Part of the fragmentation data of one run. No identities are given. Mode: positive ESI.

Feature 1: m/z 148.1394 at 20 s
strong (>30%): 84.052 84.088 87.000 105.010 123.021 128.026 148.140
medium (5-30%): 68.990 82.021 84.967 85.095 88.002 96.995 100.031 100.119 106.013 110.016 118.043 146.036
weak (<5%): 125.001 142.039

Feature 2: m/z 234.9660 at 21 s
strong (>30%): 84.967 144.989 158.933 163.000 164.997 184.017 190.994 218.988
medium (5-30%): 98.983 102.977 116.993 126.980 135.004 154.974 164.001 176.944 191.994 192.993 194.954 200.978 219.989 220.987

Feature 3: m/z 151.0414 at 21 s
strong (>30%): 68.990 87.000 105.010 123.020 128.026
medium (5-30%): 82.022 88.001 88.997 96.995 100.031 106.010 107.008 110.015 118.041 146.036
weak (<5%): 130.023

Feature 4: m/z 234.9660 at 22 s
strong (>30%): 84.967 98.982 158.934 162.999 164.996 176.944 184.017 190.995 218.988
medium (5-30%): 116.995 119.024 126.981 135.004 144.990 166.008 172.984 178.977 192.991 194.952 216.954 220.986 234.965

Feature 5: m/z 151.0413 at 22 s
strong (>30%): 87.000 105.010 123.020 128.026
medium (5-30%): 68.991 82.021 88.001 88.998 96.995 100.031 106.011 107.008 110.015 118.042 135.037 146.036
weak (<5%): 98.992 110.043 124.019

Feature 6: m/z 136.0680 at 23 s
strong (>30%): 119.042 136.068
medium (5-30%): 92.031 93.052 94.047 110.043 121.048
weak (<5%): 109.058 120.044

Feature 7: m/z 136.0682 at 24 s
strong (>30%): 119.042 136.067
medium (5-30%): 92.032 93.052 94.047 109.058 110.042 121.044

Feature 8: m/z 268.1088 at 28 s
strong (>30%): 136.068
medium (5-30%): 137.052 137.114 152.062 219.990 220.986 221.169
weak (<5%): 84.089

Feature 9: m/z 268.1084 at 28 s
strong (>30%): 136.068
medium (5-30%): 137.052 137.114 152.063 220.987 221.170
weak (<5%): 164.997 192.992 219.988

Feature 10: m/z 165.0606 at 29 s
strong (>30%): 84.967
medium (5-30%): 95.056 100.033 102.977 103.048 104.057 105.050 116.039 119.026 120.985 124.059 132.051 133.058 138.997 149.052 154.041 154.992 157.008 159.039 160.046
weak (<5%): 117.048 118.040

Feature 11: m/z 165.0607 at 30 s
strong (>30%): 84.967
medium (5-30%): 91.062 95.057 102.978 103.049 104.056 105.053 116.042 116.056 120.988 131.042 132.050 133.058 134.065 136.982 138.998 144.035 149.051 154.990 157.009 159.037 160.043

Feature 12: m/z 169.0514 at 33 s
strong (>30%): 84.967
medium (5-30%): 95.066 102.976 120.988 134.066 136.978 145.988 154.991 163.997 164.996
weak (<5%): 104.971

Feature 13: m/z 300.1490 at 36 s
strong (>30%): 121.071 150.097
medium (5-30%): 84.089 122.076 136.068 151.101 236.046 238.008 254.060
weak (<5%): 167.089 234.977

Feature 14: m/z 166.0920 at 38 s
strong (>30%): 103.061 120.087
medium (5-30%): 84.967 91.062 93.077 95.057 104.060 105.051 121.090 133.057
weak (<5%): 102.977 159.038

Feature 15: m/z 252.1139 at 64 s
strong (>30%): 234.956
medium (5-30%): 110.077 136.069 198.933 203.944 216.946 217.945 234.136 235.955 236.955
weak (<5%): 137.054 174.988 190.058 207.023 209.953 225.008

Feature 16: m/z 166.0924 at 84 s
strong (>30%): 84.968 120.088 142.991
medium (5-30%): 93.073 102.977 103.061 121.092 128.055 133.988 162.061

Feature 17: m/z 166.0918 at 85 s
strong (>30%): 84.967
medium (5-30%): 102.977 103.063 120.087 120.987 124.093 124.983 133.986 142.991 143.994 157.008

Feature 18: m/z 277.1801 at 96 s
strong (>30%): 234.957 252.966
medium (5-30%): 100.084 118.094 136.082 169.939 198.936 216.945 235.956 236.955
weak (<5%): 84.966 253.965

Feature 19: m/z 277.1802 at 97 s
strong (>30%): 234.956
medium (5-30%): 100.083 118.092 198.935 216.947 235.958 236.955 252.967

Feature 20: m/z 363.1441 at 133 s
strong (>30%): 260.110 278.118 304.097
medium (5-30%): 86.042 232.114 261.113 305.098
weak (<5%): 150.059 177.078 205.105 233.100 276.107 279.118

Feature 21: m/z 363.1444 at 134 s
strong (>30%): 260.107 278.118 304.096
medium (5-30%): 86.043 150.060 261.107 279.122 305.102 338.914
weak (<5%): 84.089 113.077 132.087 258.092 337.214

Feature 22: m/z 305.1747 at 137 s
strong (>30%): 100.083
medium (5-30%): 82.073 84.087 132.108 137.113 146.087 221.170 259.171 263.910 264.209
weak (<5%): 86.104 128.076 156.072 281.921

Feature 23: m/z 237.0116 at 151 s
strong (>30%): 147.018 165.028 183.038 201.048 234.957
medium (5-30%): 84.968 107.056 133.029 149.000 151.015 161.054 169.943 181.020 183.916 185.018 198.935 203.030 203.943 216.946 219.057 227.027 235.148

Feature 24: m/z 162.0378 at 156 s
strong (>30%): 89.046 116.056 134.066 144.051
medium (5-30%): 105.063 106.071 107.056 117.062 119.026 128.028 133.059 135.069 143.042 145.057 146.066

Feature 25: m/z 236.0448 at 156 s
strong (>30%): 162.061
medium (5-30%): 116.056 133.059 134.066 144.053 146.066 147.050 161.054 163.065 164.075 178.055 192.040 198.935 208.032 210.048 220.034 228.061
weak (<5%): 200.007 202.023 208.067 226.046 233.990

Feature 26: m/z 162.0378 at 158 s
strong (>30%): 89.046 116.056 134.066 144.051
medium (5-30%): 105.053 106.072 107.057 117.061 119.026 133.059 145.055 146.065
weak (<5%): 91.062 128.030 148.045

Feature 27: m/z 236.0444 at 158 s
strong (>30%): 162.061
medium (5-30%): 116.057 133.059 134.066 144.051 146.067 161.053 163.065 192.039 202.022 210.050 220.034 228.059
weak (<5%): 147.052 164.076 218.017

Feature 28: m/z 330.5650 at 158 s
strong (>30%): 162.061 282.033
medium (5-30%): 163.064 202.024 208.066 210.049 220.033 228.059 238.044 246.012 254.038 256.054 264.023 300.043
weak (<5%): 192.039 236.030 283.036

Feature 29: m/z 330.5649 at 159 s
strong (>30%): 162.061 282.033
medium (5-30%): 163.064 202.023 208.065 210.049 220.033 228.060 238.043 246.012 254.038 256.054 264.023 300.042
weak (<5%): 144.051 236.029 283.036

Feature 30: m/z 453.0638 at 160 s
strong (>30%): 264.022 282.033
medium (5-30%): 162.061 202.023 220.033 238.043 246.013 256.054 273.029 283.035 300.044 453.063
weak (<5%): 208.065 254.036 265.026 365.074 411.081

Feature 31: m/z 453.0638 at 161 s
strong (>30%): 264.023 282.033
medium (5-30%): 162.061 202.023 208.065 220.034 238.043 246.014 256.053 273.031 283.036 300.043 453.062
weak (<5%): 265.026

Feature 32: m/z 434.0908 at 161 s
strong (>30%): 162.061 230.047 282.033
medium (5-30%): 163.064 190.055 208.066 231.051 246.012 256.053 264.023 283.036 300.044
weak (<5%): 238.043

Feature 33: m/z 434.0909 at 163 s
strong (>30%): 162.061 230.047 282.033
medium (5-30%): 163.065 190.055 208.066 231.052 246.014 264.022 300.044
weak (<5%): 256.054 283.036

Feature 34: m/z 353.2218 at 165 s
strong (>30%): 162.060 165.108 248.179 336.194
medium (5-30%): 84.088 107.058 110.079 122.078 130.094 153.108 164.101 231.154 247.120 249.164 250.166 274.097 282.032 290.192 294.184 299.084 337.195 353.220

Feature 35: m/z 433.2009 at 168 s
strong (>30%): 163.045
medium (5-30%): 110.076 116.078 135.049 145.034 148.058 149.065 162.060 164.048 164.077 208.065 227.112 230.046 241.081 246.031 264.022 279.072 297.083 309.086 327.090 398.146 416.176

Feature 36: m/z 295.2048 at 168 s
strong (>30%): 107.055 161.113 206.123 278.179
medium (5-30%): 84.089 100.083 102.097 130.128 146.068 149.066 162.061 162.116 191.037 207.126 208.062 221.135 224.052 234.041 250.035 252.049 279.182 283.032

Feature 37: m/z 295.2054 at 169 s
strong (>30%): 107.056 161.114 206.122 278.182
medium (5-30%): 84.087 110.078 120.050 120.086 121.071 130.129 149.065 162.061 191.041 207.125 208.061 221.135 224.054 226.049 251.143 252.051 282.034 283.031

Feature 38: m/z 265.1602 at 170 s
strong (>30%): 120.087 145.034 177.062 221.059
medium (5-30%): 103.061 110.078 116.076 117.040 133.083 149.066 162.060 166.094 178.066 202.022 203.050 221.168 235.083 238.043 247.075 252.967 254.039 263.078

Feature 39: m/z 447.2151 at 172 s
strong (>30%): 177.060
medium (5-30%): 117.040 145.035 175.044 178.065 311.096
weak (<5%): 359.116

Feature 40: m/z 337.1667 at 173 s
strong (>30%): 234.129
medium (5-30%): 84.089 86.042 110.078 130.092 136.081 162.061 164.075 206.123 235.133 276.132 282.033
weak (<5%): 176.067 177.108 182.086 188.078 201.126 246.129 293.201 306.197 312.934

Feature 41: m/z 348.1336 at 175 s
strong (>30%): 132.050 244.114 330.124 348.134
medium (5-30%): 84.087 105.065 129.109 130.073 158.074 170.066 176.077 216.117 237.117 248.146 256.055 302.029 303.183 313.096 328.012 329.117 331.125 346.021

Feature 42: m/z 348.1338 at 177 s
strong (>30%): 132.050 244.113 330.124 348.133
medium (5-30%): 129.107 133.053 146.068 176.075 211.092 216.118 245.118 248.144 249.128 300.019 313.099 329.120 331.126
weak (<5%): 105.063 170.088 206.124 239.086 330.024

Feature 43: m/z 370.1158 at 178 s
strong (>30%): 179.123 350.209 351.213
medium (5-30%): 84.089 86.106 110.078 126.098 130.092 137.077 151.128 153.109 164.077 176.086 180.127 194.099 262.195 263.184 308.197 309.202 367.238 368.239 370.117

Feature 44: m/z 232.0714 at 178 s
strong (>30%): 143.080 158.102 168.086
medium (5-30%): 105.062 110.077 120.049 128.059 130.071 132.050 133.056 144.083 146.066 148.041 149.049 154.070 156.085 157.094 159.104 169.093 202.023 214.090 216.943

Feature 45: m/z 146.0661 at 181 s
strong (>30%): 128.056 146.067
medium (5-30%): 101.047 105.053 117.063 119.057 129.054
weak (<5%): 91.062

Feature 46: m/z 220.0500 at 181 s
strong (>30%): 128.056 146.066
medium (5-30%): 84.967 107.057 117.067 118.072 130.071 131.090 144.050 145.059 147.069 149.019 156.065 162.062 170.076 178.095 184.010 186.029 192.037 202.021 209.066

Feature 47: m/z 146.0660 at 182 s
strong (>30%): 128.056 146.066
medium (5-30%): 91.061 105.051 117.062 118.070 129.053 132.051
weak (<5%): 95.057 101.045

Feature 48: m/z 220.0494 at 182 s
strong (>30%): 128.056 146.066 202.022
medium (5-30%): 104.068 107.056 117.069 119.067 120.088 132.050 134.070 145.054 147.070 162.062 184.012 185.013 186.027 192.037 203.024 204.029

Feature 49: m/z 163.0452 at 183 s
strong (>30%): 116.056 144.051
medium (5-30%): 89.046 117.060 128.056 132.051 134.066 145.053 146.066
weak (<5%): 129.064

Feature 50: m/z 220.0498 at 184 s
strong (>30%): 107.056 128.056 146.066 202.024
medium (5-30%): 118.073 120.087 121.071 129.058 130.072 132.051 134.066 147.071 157.066 162.062 174.029 174.992 183.027 184.013 192.037 204.036 213.051
weak (<5%): 218.016

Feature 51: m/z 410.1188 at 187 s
strong (>30%): 410.118
medium (5-30%): 325.137 343.146 361.155
weak (<5%): 84.089 146.103 177.066 231.100 254.007 269.108 281.097 294.034 307.125 312.044 313.134 331.150 344.148 352.081 366.087 392.104 407.233 408.242

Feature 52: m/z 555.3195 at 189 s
strong (>30%): 100.083 537.309 538.313 555.319
medium (5-30%): 155.123 171.155 225.096 271.217 421.214 438.241 539.315
weak (<5%): 422.220 439.229 520.287

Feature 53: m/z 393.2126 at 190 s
strong (>30%): 393.213
medium (5-30%): 216.094 240.092 300.114
weak (<5%): 116.078 129.073 136.084 148.010 204.092 217.095 218.099 230.109 241.093 246.100 260.067 272.119 283.092 285.106 286.107 301.116 313.137 377.154

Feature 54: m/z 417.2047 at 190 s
strong (>30%): 149.066 163.045
medium (5-30%): 135.050 137.066 145.034 150.068 164.048 167.076
weak (<5%): 121.071

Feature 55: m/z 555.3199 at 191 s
strong (>30%): 100.083 537.310 538.313 555.319
medium (5-30%): 143.124 155.124 166.094 171.154 225.096 235.113 271.216 421.214 439.230 520.282 539.316
weak (<5%): 110.077 204.101 207.115 316.155 438.247 538.257

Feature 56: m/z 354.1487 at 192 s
strong (>30%): 130.072 150.061 152.076 163.093
medium (5-30%): 124.082 131.075 134.066 136.082 159.097 161.077 207.081 214.111 225.093 249.107 263.119 267.116 275.123 279.117 280.127 281.132 292.150 293.131

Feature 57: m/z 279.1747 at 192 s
strong (>30%): 120.087
medium (5-30%): 86.104 103.061 107.057 110.080 121.090 130.070 164.076 167.114 193.051 213.930 235.955 236.954 238.046 262.144
weak (<5%): 105.077 131.005 150.063 160.054 197.140 236.052 254.961

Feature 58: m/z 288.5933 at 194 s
strong (>30%): 205.023 223.032 241.043 287.021
medium (5-30%): 84.089 105.077 107.055 121.076 133.109 162.066 187.013 198.099 206.123 213.052 215.065 219.059 239.026 242.052 243.088 257.038 259.054 269.009

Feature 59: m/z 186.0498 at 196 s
strong (>30%): 103.061 107.056 121.071
medium (5-30%): 77.048 79.064 91.062 93.076 95.058 105.051 122.075 133.002 149.063 151.014 156.981 169.023 174.994 177.026
weak (<5%): 138.970 179.041

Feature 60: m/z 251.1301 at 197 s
strong (>30%): 205.024 223.033 241.044
medium (5-30%): 107.054 121.071 133.004 145.109 151.013 161.035 169.026 177.027 179.046 187.012 187.034 195.038 206.024 209.044 213.048 215.064 224.035 226.097 234.957

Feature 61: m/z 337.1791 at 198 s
strong (>30%): 132.088 138.098 178.092
medium (5-30%): 84.089 105.077 110.080 123.074 124.082 133.089 136.083 144.110 150.059 162.062 163.092 164.077 175.082 179.094 182.088 196.102 200.097 241.044
weak (<5%): 117.064

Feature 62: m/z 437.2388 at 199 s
strong (>30%): 437.239
medium (5-30%): 110.077 148.081 251.099 269.110 287.120 305.130
weak (<5%): 84.088 86.104 116.080 120.086 129.109 130.094 136.085 156.084 233.095 245.044 253.145 256.139 288.121 306.139 435.230

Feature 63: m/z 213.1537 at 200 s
strong (>30%): 93.077 135.123
medium (5-30%): 79.063 84.966 91.061 95.055 97.073 107.093 133.109
weak (<5%): 81.078 105.053

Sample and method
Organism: Mus musculus
MS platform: impact
Treatment: Trypanosoma cruzi infection (CL+Luc)
Infection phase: post
Time: day 90 post-infection
Method: LC-MS C18 positive ESI, maXis Impact
Material: feces
Health: Chagas disease (infected)
Extract: 50% methanol
Latitude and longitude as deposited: 32.84 N, 117.26 W
Tags: Chagas, fecal, Trypanosoma cruzi
Accession: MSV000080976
